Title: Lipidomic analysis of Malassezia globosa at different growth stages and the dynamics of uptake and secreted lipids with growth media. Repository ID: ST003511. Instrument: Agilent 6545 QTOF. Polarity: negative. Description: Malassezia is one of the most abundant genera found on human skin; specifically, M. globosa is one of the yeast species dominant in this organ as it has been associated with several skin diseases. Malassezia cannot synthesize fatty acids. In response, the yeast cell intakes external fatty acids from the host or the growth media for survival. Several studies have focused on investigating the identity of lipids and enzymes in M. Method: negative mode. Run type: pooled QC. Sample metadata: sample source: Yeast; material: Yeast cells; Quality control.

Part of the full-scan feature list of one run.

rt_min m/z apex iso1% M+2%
11.33 173.011 1.1e3 - -
11.34 176.019 1.1e3 - -
11.36 159.022 1.2e3 - -
11.36 172.830 1.5e3 - -
11.36 234.027 1.5e3 - -
11.39 247.061 1.3e3 - -
11.39 335.012 1.1e3 - -
11.39 559.328 1.6e3 - -
11.40 627.502 1.6e3 - -
11.40 628.504 1.2e3 - -
11.42 160.009 1.1e3 - -
11.42 489.318 1.4e3 - -
11.47 177.017 1.3e3 - -
11.50 221.024 1.0e3 - -
11.53 219.029 2.0e3 - -
11.55 170.833 1.6e3 - -
11.55 161.012 1.1e3 - -
11.56 128.999 1.2e3 - -
11.57 193.012 1.0e3 - -
11.59 173.010 1.1e3 - -
11.60 177.001 1.0e3 - -
11.60 558.332 1.2e3 - -
11.61 673.544 1.7e3 44 -
11.62 143.901 2.2e3 - -
11.64 149.005 1.2e3 - -
11.65 915.602 1.2e3 81 -
11.66 132.013 1.5e3 - -
11.67 293.180 1.5e3 - -
11.68 805.985 1.0e3 - -
11.69 139.007 1.6e3 - -
11.70 544.352 1.9e3 - -
11.70 573.361 1.2e3 - -
11.72 629.517 1.0e3 32 -
11.73 559.330 1.6e3 - -
11.73 284.269 1.0e3 - -
11.74 218.031 1.5e3 - -
11.74 186.956 1.1e3 - -
11.75 532.320 1.0e3 47 -
11.75 230.014 1.0e3 - -
11.76 231.013 1.2e3 - -
11.81 133.010 2.3e3 - -
11.81 201.056 1.2e3 - -
11.82 746.611 1.6e3 - -
11.82 262.037 1.3e3 - -
11.83 513.329 1.5e3 - -
11.85 128.002 1.7e3 - -
11.86 161.005 1.1e3 - -
11.86 207.011 1.1e3 - -
11.87 709.649 2.2e3 - -
11.87 159.021 1.1e3 - -
11.87 959.222 2.1e3 - -
11.87 958.225 1.4e3 - -
11.87 863.220 1.1e3 - -
11.88 930.213 2.6e3 - -
11.88 218.929 1.5e3 - -
11.88 960.222 2.3e3 74 49
11.88 975.217 1.5e3 - -
11.88 247.024 1.0e3 - -
11.89 862.224 1.5e3 - -
11.89 104.997 1.4e3 - -
11.89 128.999 1.0e3 - -
11.90 293.180 1.2e3 - -
11.90 710.653 1.1e3 - -
11.90 861.222 1.5e3 - -
11.90 976.218 1.0e3 - -
11.92 206.015 1.3e3 - -
11.92 174.024 1.8e3 - -
11.92 914.234 1.1e3 - -
11.93 887.220 1.4e3 - -
11.93 149.005 1.3e3 - -
11.94 170.833 1.7e3 - -
11.95 335.013 1.0e3 - -
11.96 136.862 1.3e3 - -
11.96 885.221 2.2e3 72 -
11.96 697.561 2.0e3 - -
11.96 175.873 1.1e3 - -
11.98 696.559 2.9e3 - -
12.01 219.049 1.3e3 - -
12.02 129.021 2.1e3 - -
12.03 579.501 2.1e3 37 -
12.05 132.923 1.8e3 - -
12.06 231.012 1.2e3 - -
12.11 165.041 2.3e3 - -
12.11 104.997 2.5e3 - -
12.12 223.029 2.1e3 - -
12.12 1019.226 3.1e3 90 80
12.12 1018.227 1.1e3 - -
12.12 1063.234 1.0e3 70 -
12.13 1047.236 1.5e3 80 79
12.13 239.060 2.6e3 - -
12.13 173.028 1.1e3 - -
12.14 977.233 1.2e3 - -
12.15 415.323 1.0e3 - -
12.15 278.034 1.0e3 - -
12.18 168.836 1.1e3 - -
12.21 112.007 1.4e3 - -
12.22 191.016 1.7e3 - -
12.22 517.322 1.4e3 34 -
12.22 473.312 1.1e3 - -
12.23 148.008 1.1e3 - -
